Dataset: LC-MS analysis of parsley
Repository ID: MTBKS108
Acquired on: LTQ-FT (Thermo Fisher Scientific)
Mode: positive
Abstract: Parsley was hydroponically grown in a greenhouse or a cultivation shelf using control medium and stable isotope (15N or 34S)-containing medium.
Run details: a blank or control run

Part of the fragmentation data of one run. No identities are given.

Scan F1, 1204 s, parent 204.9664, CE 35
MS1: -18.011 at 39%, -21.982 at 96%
{ion at 128.955, 9.7 | ion at 132.944, 19.4 | ion at 135.120, 10.0 | ion at 148.977, 80.5 | ion at 158.981, 70.6 | ion at 160.169, 11.0 | ion at 161.019, 20.8 | ion at 163.077, 23.8 | ion at 163.938, 42.0 | ion at 177.015, 43.4 | ion at 180.940, 9.4 | ion at 182.028, 11.3 | ion at 187.136, 100.0 | ion at 189.998, 40.6}

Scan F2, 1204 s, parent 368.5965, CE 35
{ion at 235.982, 7.3 | ion at 278.093, 8.9 | ion at 279.977, 13.3 | ion at 281.120, 7.8 | ion at 284.219, 9.7 | ion at 312.835, 17.5 | ion at 325.048, 8.0 | ion at 327.208, 100.0 | ion at 328.332, 36.8 | ion at 344.926, 28.3 | ion at 349.160, 8.5 | ion at 350.011, 35.9 | ion at 350.855, 52.6 | ion at 352.987, 18.1}

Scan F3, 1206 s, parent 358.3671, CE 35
{ion at 106.125, 2.0 | ion at 232.177, 1.1 | ion at 288.273, 1.2 | ion at 296.272, 4.3 | ion at 299.194, 3.3 | ion at 312.203, 3.1 | ion at 313.344, 5.2 | ion at 314.376, 7.5 | ion at 315.711, 1.4 | ion at 317.855, 1.5 | ion at 323.306, 1.8 | ion at 330.703, 1.1 | ion at 340.349, 100.0 | ion at 343.307, 1.8}

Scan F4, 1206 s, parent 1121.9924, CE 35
{ion at 442.979, 3.4 | ion at 666.458, 6.0 | ion at 678.168, 7.4 | ion at 758.303, 3.8 | ion at 777.935, 13.1 | ion at 779.190, 3.7 | ion at 789.990, 3.7 | ion at 878.147, 18.2 | ion at 879.363, 3.9 | ion at 890.212, 32.7 | ion at 891.164, 5.8 | ion at 970.301, 3.5 | ion at 990.179, 100.0 | ion at 991.107, 15.5}

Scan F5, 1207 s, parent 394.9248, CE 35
{ion at 151.038, 15.2 | ion at 205.037, 12.9 | ion at 255.194, 45.7 | ion at 293.006, 15.1 | ion at 321.203, 22.0 | ion at 349.391, 14.5 | ion at 350.817, 27.5 | ion at 353.317, 59.5 | ion at 354.008, 100.0 | ion at 376.702, 25.1 | ion at 379.267, 16.7 | ion at 385.437, 23.0 | ion at 386.235, 57.8 | ion at 392.374, 20.7}

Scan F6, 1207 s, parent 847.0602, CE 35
{ion at 403.017, 45.1 | ion at 752.932, 43.9 | ion at 801.027, 65.8 | ion at 808.499, 55.4 | ion at 828.272, 100.0 | ion at 829.373, 27.1}

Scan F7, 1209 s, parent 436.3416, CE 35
{ion at 148.964, 2.1 | ion at 166.951, 1.6 | ion at 260.270, 2.9 | ion at 300.936, 1.5 | ion at 391.025, 100.0 | ion at 391.857, 1.6 | ion at 392.861, 2.1 | ion at 395.340, 2.1 | ion at 398.991, 2.7 | ion at 408.033, 1.3 | ion at 417.675, 3.0 | ion at 418.383, 2.7 | ion at 419.242, 6.0 | ion at 419.919, 2.3}

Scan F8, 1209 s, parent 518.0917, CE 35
{ion at 175.161, 22.6 | ion at 296.297, 15.3 | ion at 371.171, 27.1 | ion at 433.895, 10.9 | ion at 471.947, 63.2 | ion at 472.762, 10.0 | ion at 476.222, 95.7 | ion at 476.892, 23.9 | ion at 481.126, 55.9 | ion at 482.273, 24.4 | ion at 492.054, 45.1 | ion at 499.773, 100.0 | ion at 500.469, 24.8 | ion at 503.168, 56.7}

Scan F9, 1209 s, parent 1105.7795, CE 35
{ion at 1062.783, 65.4 | ion at 1087.863, 100.0}

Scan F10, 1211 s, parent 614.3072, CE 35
{ion at 287.249, 9.5 | ion at 313.370, 6.4 | ion at 501.794, 5.4 | ion at 525.256, 8.7 | ion at 543.648, 10.0 | ion at 556.946, 21.4 | ion at 558.063, 10.3 | ion at 568.038, 48.7 | ion at 571.065, 9.4 | ion at 576.061, 4.2 | ion at 595.436, 19.9 | ion at 596.079, 100.0 | ion at 597.431, 20.7 | ion at 608.891, 15.2}

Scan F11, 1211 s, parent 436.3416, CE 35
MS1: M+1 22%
{ion at 148.965, 11.3 | ion at 167.083, 3.2 | ion at 250.889, 1.3 | ion at 279.193, 4.1 | ion at 310.971, 2.8 | ion at 315.078, 1.6 | ion at 364.074, 1.4 | ion at 389.257, 2.7 | ion at 391.014, 100.0 | ion at 392.125, 3.4 | ion at 395.009, 1.4 | ion at 404.142, 1.5 | ion at 417.854, 6.5 | ion at 420.094, 1.4}

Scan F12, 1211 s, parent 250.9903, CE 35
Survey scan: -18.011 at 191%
{ion at 136.034, 15.7 | ion at 137.090, 8.9 | ion at 174.222, 8.3 | ion at 175.097, 17.6 | ion at 180.134, 12.1 | ion at 181.105, 8.3 | ion at 190.948, 4.3 | ion at 194.916, 5.5 | ion at 208.792, 5.6 | ion at 209.934, 22.9 | ion at 222.930, 6.1 | ion at 227.856, 4.7 | ion at 232.943, 100.0 | ion at 234.915, 16.6}
